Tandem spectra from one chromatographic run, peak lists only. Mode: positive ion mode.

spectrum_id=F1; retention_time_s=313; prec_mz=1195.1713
mz,RelativeIntensity %
226.118,100
381.211,51
183.148,50
268.128,49
436.258,41
286.141,38
399.227,35
211.145,32
624.372,31
1059.618,26
697.361,24
470.244,23
507.226,23
323.170,23

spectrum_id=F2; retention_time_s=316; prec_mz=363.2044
mz,RelativeIntensity %
237.100,100
219.090,23
238.108,11
183.070,11
184.068,4
181.008,4
223.032,4
255.109,4
260.119,4

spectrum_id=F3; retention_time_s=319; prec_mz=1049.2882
mz,RelativeIntensity %
226.117,100
211.145,45
183.147,37
226.154,32
436.253,29
327.169,20
282.181,20
268.165,19
136.076,19
566.326,17
261.126,16
340.157,16
323.175,15
911.510,15

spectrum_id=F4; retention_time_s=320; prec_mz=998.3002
mz,RelativeIntensity %
226.119,100
211.144,87
183.149,48
436.257,33
354.174,28
198.128,27
453.248,26
115.085,25
470.241,22
437.220,22
268.162,21
286.143,21
169.096,20
282.187,19

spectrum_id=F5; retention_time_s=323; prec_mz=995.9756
mz,RelativeIntensity %
226.118,100
183.150,53
227.121,31
323.177,30
211.143,29
217.133,29
327.162,22
136.076,19
198.121,18
197.127,18
566.326,16
354.179,16
245.125,15
624.367,14

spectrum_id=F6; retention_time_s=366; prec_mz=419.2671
mz,RelativeIntensity %
265.132,100
247.121,60
229.111,20
211.101,12
283.142,12
266.136,9
248.125,5

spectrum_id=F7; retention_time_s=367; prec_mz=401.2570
mz,RelativeIntensity %
265.132,100
247.122,58
229.110,15
283.142,13
211.100,11
266.137,8
248.124,7
249.153,5

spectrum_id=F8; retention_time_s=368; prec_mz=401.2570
mz,RelativeIntensity %
265.131,100
247.122,63
229.111,16
211.100,14
283.143,12
266.135,7
249.152,6
248.126,5

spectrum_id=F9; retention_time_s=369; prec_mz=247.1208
mz,RelativeIntensity %
247.119,100
229.110,54
211.102,28
212.103,18
223.085,14
117.005,14
99.986,13
95.899,11
230.111,11
148.088,11
110.973,10
124.095,9
211.063,9
149.010,9

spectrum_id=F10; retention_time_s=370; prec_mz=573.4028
mz,RelativeIntensity %
265.133,100
247.121,57
229.109,23
419.264,19
266.138,16
401.258,14
211.098,13
283.143,11
383.253,8
420.276,6
173.017,6
402.258,5
385.274,5
230.113,5

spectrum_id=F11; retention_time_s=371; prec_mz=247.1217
mz,RelativeIntensity %
247.122,100
229.113,37
211.098,35
150.019,18
133.033,16
189.039,15
136.992,12
161.006,12
199.995,12
242.008,12
136.036,12
165.002,11
188.120,11
193.914,11

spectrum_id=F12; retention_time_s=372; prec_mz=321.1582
mz,RelativeIntensity %
265.132,100
247.122,59
167.021,33
229.114,25
149.011,21
283.141,13
248.120,12
321.157,11
116.989,8
211.100,7
303.149,6
185.037,6
112.996,6
166.988,6

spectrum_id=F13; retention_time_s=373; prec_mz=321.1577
mz,RelativeIntensity %
265.132,100
247.121,60
167.025,44
131.002,39
211.105,29
266.140,23
229.110,15
149.008,14
283.143,10
99.981,8
280.220,8
93.068,8
186.033,7
287.171,7

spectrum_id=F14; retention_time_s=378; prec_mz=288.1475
mz,RelativeIntensity %
265.131,100
247.125,20
247.170,10
211.106,10
283.202,10
117.962,9
113.008,9
202.880,8
229.106,8
129.026,7
91.960,7
215.988,7
267.133,6
233.064,6

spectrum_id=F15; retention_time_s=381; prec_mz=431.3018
mz,RelativeIntensity %
223.049,100
275.152,55
112.028,54
349.189,43
203.113,31
331.178,29
167.024,29
149.012,21
131.001,21
293.160,19
294.193,13
239.130,10
224.052,9
276.155,8

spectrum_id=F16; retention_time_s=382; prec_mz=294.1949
mz,RelativeIntensity %
275.152,100
167.021,96
149.012,68
223.048,51
131.002,48
112.028,37
257.141,36
276.156,26
239.130,23
185.033,15
168.024,10
95.085,9
258.145,8
224.050,8

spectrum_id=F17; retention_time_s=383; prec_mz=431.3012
mz,RelativeIntensity %
223.048,100
275.152,54
331.178,40
149.011,38
112.027,36
203.109,34
349.189,25
131.002,24
167.022,23
257.142,19
293.162,17
121.031,13
276.155,13
294.195,12

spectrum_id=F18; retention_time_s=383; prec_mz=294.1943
mz,RelativeIntensity %
275.151,100
167.023,61
149.011,34
131.003,31
257.142,28
239.131,24
223.044,19
219.175,14
112.029,12
276.152,12
96.091,8
98.973,8
149.071,8
257.211,8

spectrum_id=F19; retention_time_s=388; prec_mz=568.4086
mz,RelativeIntensity %
297.203,100
294.194,39
203.112,29
223.049,14
331.179,13
349.190,13
294.696,11
275.153,8
112.027,6
298.206,4

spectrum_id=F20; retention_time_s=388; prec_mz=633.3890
mz,RelativeIntensity %
275.153,100
331.181,39
293.164,34
359.172,32
257.143,27
377.185,23
313.168,20
239.131,13
276.156,10
513.340,9
332.182,8
531.363,8
378.188,7
311.178,6

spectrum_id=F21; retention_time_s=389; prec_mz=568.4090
mz,RelativeIntensity %
297.203,100
294.194,16
203.111,13
223.050,12
349.190,8
294.696,8
331.179,7
298.206,6
275.154,5

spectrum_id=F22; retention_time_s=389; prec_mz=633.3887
mz,RelativeIntensity %
275.152,100
331.180,44
293.165,40
377.184,36
359.177,25
257.141,19
313.169,18
239.132,17
276.154,16
531.369,10
332.181,10
195.019,10
301.174,9
349.185,8

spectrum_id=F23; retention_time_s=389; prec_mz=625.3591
mz,RelativeIntensity %
622.029,100
275.153,31
623.035,23
331.178,11
293.163,10
540.008,10
257.142,7
477.988,5
313.171,5
513.349,4
349.190,4

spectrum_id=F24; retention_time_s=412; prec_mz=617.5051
mz,RelativeIntensity %
617.512,100
455.983,61
321.233,54
540.002,53
558.018,43
319.221,39
477.990,34
290.928,25
342.900,23
171.921,23
451.942,23
208.033,22
475.986,21
541.334,21

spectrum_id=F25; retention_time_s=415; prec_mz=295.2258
mz,RelativeIntensity %
275.153,100
293.165,26
239.133,24
276.154,10
257.144,8
277.185,6

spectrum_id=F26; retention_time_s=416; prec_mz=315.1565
mz,RelativeIntensity %
275.152,100
293.164,30
257.142,18
271.098,11
239.131,9
276.158,7
291.124,5
294.164,4

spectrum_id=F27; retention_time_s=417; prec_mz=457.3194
mz,RelativeIntensity %
275.153,100
293.163,44
257.142,25
239.131,14
276.156,14
277.187,7
311.172,6
294.167,5

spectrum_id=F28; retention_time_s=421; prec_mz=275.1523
mz,RelativeIntensity %
275.153,100
257.140,24
239.131,19
240.134,5
258.148,2
84.959,2
86.977,2
165.003,1
213.082,1
225.112,1
241.163,1
193.074,1
151.147,1
166.042,1

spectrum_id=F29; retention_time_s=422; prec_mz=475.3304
mz,RelativeIntensity %
275.154,100
293.164,54
257.143,20
276.155,14
239.130,10
294.167,7
311.176,6

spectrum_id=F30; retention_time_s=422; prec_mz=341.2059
mz,RelativeIntensity %
275.152,100
257.144,34
341.204,34
293.164,31
239.132,27
174.992,20
148.962,17
189.004,16
115.964,10
293.191,10
161.011,8
258.148,8
157.003,8
276.156,7

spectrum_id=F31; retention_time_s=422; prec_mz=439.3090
mz,RelativeIntensity %
275.153,100
293.163,46
257.142,27
276.157,16
239.130,11
294.172,6
311.175,5

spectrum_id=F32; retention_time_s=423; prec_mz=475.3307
mz,RelativeIntensity %
275.153,100
293.163,42
257.143,20
239.132,13
276.158,12
311.171,5

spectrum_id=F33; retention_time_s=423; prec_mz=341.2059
mz,RelativeIntensity %
275.154,100
341.204,79
293.162,75
276.156,34
257.142,33
239.130,24
116.972,15
189.003,14
166.998,14
149.005,13
259.143,12
140.000,12
134.997,12
174.989,12

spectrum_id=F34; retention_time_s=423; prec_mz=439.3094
mz,RelativeIntensity %
275.153,100
293.165,42
257.141,27
239.130,16
276.156,15
311.171,5
201.185,5
258.145,4

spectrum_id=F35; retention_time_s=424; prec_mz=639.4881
mz,RelativeIntensity %
275.153,100
293.164,46
257.141,21
276.157,14
239.132,12
341.207,11
457.326,8
311.174,7
294.169,6
439.313,6
475.329,6

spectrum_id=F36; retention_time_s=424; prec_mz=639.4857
mz,RelativeIntensity %
275.153,100
293.163,44
257.144,23
341.207,17
276.156,14
239.130,9
457.324,6
294.161,6
311.172,5
439.309,5

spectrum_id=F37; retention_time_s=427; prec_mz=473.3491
mz,RelativeIntensity %
223.049,100
217.128,64
112.028,54
303.184,52
359.210,36
167.022,29
322.228,28
149.011,20
377.222,20
285.174,19
321.192,12
131.002,10
322.728,10
267.165,10

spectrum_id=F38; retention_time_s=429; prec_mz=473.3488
mz,RelativeIntensity %
223.048,100
303.183,57
217.127,49
112.028,41
377.219,28
359.211,27
322.226,27
167.022,24
285.174,19
149.011,16
131.001,15
121.033,11
267.162,11
321.192,11

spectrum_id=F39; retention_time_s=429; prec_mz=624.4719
mz,RelativeIntensity %
325.234,100
217.127,65
322.225,54
622.028,26
112.028,22
322.727,22
223.049,19
359.210,11
377.221,8
326.238,7
303.184,7
323.229,5

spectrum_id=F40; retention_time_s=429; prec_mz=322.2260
mz,RelativeIntensity %
303.185,100
223.050,54
167.022,44
149.012,39
131.000,33
304.189,25
267.161,24
112.028,20
285.174,19
285.241,10
211.204,8
286.174,6
229.216,6
121.031,6

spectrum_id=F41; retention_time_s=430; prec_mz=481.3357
mz,RelativeIntensity %
375.183,100
164.983,29
239.025,27
319.155,24
301.164,23
285.239,22
301.148,18
377.185,18
303.183,16
376.185,16
211.205,16
341.305,15
241.019,13
283.136,11

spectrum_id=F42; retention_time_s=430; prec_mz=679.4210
mz,RelativeIntensity %
303.184,100
359.211,39
285.174,28
321.197,21
267.164,16
341.201,15
569.410,15
304.189,13
375.251,11
360.211,10
395.183,7
377.223,7
551.400,6
570.411,5

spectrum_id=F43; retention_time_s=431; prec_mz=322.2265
mz,RelativeIntensity %
303.184,100
167.021,45
223.049,43
149.012,35
131.002,30
285.174,27
112.028,18
267.163,17
95.086,11
304.187,11
301.171,10
283.158,8
211.203,6
132.007,5

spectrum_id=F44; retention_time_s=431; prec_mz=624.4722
mz,RelativeIntensity %
325.235,100
622.029,68
217.127,32
322.226,30
322.728,13
223.049,13
112.028,9
540.008,8
326.238,8
359.210,8
377.221,5
323.232,4
303.184,4

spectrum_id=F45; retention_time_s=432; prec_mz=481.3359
mz,RelativeIntensity %
375.182,100
164.983,32
239.018,30
301.163,29
211.205,26
319.157,24
285.246,21
241.023,18
221.009,17
377.181,17
376.192,16
337.169,14
341.305,13
303.185,13

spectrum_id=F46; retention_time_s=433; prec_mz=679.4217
mz,RelativeIntensity %
303.184,100
359.211,38
285.172,24
375.252,20
569.409,19
341.202,16
321.195,16
304.189,14
377.222,13
267.164,9
376.253,8
587.420,7
551.397,6
377.174,6

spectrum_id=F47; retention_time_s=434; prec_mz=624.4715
mz,RelativeIntensity %
325.235,100
322.226,56
217.127,33
622.030,22
322.727,20
223.048,11
359.211,10
377.222,8
326.239,7
303.184,7
112.028,6
226.132,6
323.231,4

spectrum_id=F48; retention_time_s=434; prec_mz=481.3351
mz,RelativeIntensity %
375.183,100
319.156,43
285.239,34
164.987,34
283.135,26
211.204,23
301.147,23
337.164,22
377.183,21
239.019,19
241.019,18
376.193,16
146.975,14
357.172,13

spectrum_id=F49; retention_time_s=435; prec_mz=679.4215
mz,RelativeIntensity %
303.185,100
359.210,47
569.409,26
285.173,25
375.250,22
341.197,15
321.194,15
267.162,12
304.188,10
377.226,9
570.410,9
360.218,6
551.391,6
587.431,5

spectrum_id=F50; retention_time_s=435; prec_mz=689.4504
mz,RelativeIntensity %
303.184,100
387.205,62
359.211,32
405.215,26
285.173,25
321.193,24
341.197,20
267.163,12
569.410,11
304.191,10
388.204,9
406.226,6
149.010,6
377.220,5

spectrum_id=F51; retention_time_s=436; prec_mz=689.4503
mz,RelativeIntensity %
303.185,100
387.206,67
359.210,39
321.197,38
285.172,28
304.185,23
341.199,23
405.217,21
388.206,12
267.160,10
569.400,9
406.232,5
360.209,5
386.287,5

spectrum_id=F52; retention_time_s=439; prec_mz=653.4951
mz,RelativeIntensity %
325.234,100
351.249,83
326.240,16
352.253,11
335.734,5
335.239,5

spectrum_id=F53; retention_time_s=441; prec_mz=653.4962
mz,RelativeIntensity %
325.235,100
351.251,62
352.254,18
326.236,17
217.129,4

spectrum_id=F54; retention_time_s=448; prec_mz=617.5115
mz,RelativeIntensity %
617.511,100
311.186,36
329.203,35
309.173,33
540.005,21
310.179,20
327.177,19
312.195,17
291.164,17
355.214,14
413.983,14
393.972,13
321.234,12
310.036,12

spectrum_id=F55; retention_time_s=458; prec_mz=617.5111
mz,RelativeIntensity %
617.511,100
540.006,36
475.991,20
337.213,18
362.209,14
477.996,13
558.012,9
339.286,8
457.980,8
419.223,8
182.948,8
247.199,8
539.348,7
320.197,7

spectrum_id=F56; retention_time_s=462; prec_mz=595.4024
mz,RelativeIntensity %
335.190,100
317.178,81
336.192,19
318.182,18

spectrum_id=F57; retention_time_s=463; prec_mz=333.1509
mz,RelativeIntensity %
317.180,100
333.147,21
165.001,19
178.979,18
170.994,16
140.986,16
303.186,15
149.058,12
169.016,11
91.055,10
203.018,10
166.996,10
225.040,10
240.061,10

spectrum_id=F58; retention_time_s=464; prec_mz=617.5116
mz,RelativeIntensity %
617.510,100
341.180,31
337.204,8
475.991,7
335.185,6
359.187,6
331.955,6
313.270,5
335.257,5
540.001,4
317.175,4
477.994,3
319.192,3
455.988,3

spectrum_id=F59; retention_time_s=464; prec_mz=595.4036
mz,RelativeIntensity %
335.190,100
317.178,65
336.195,24
318.184,14
313.272,10
339.289,9

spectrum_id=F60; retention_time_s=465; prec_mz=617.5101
mz,RelativeIntensity %
617.510,100
341.178,28
337.204,25
313.270,13
339.295,8
342.178,7
335.186,7
359.187,7
540.009,7
393.974,6
355.220,6
477.992,6
475.998,6
289.942,4

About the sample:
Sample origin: Homo sapiens
Acquired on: maXis
Run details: material: breast milk; clinical group: healthy; method: positive ESI, C18 RP-UPLC, maXis Impact, 10 uL injection; extract: methanol-water (4:1)
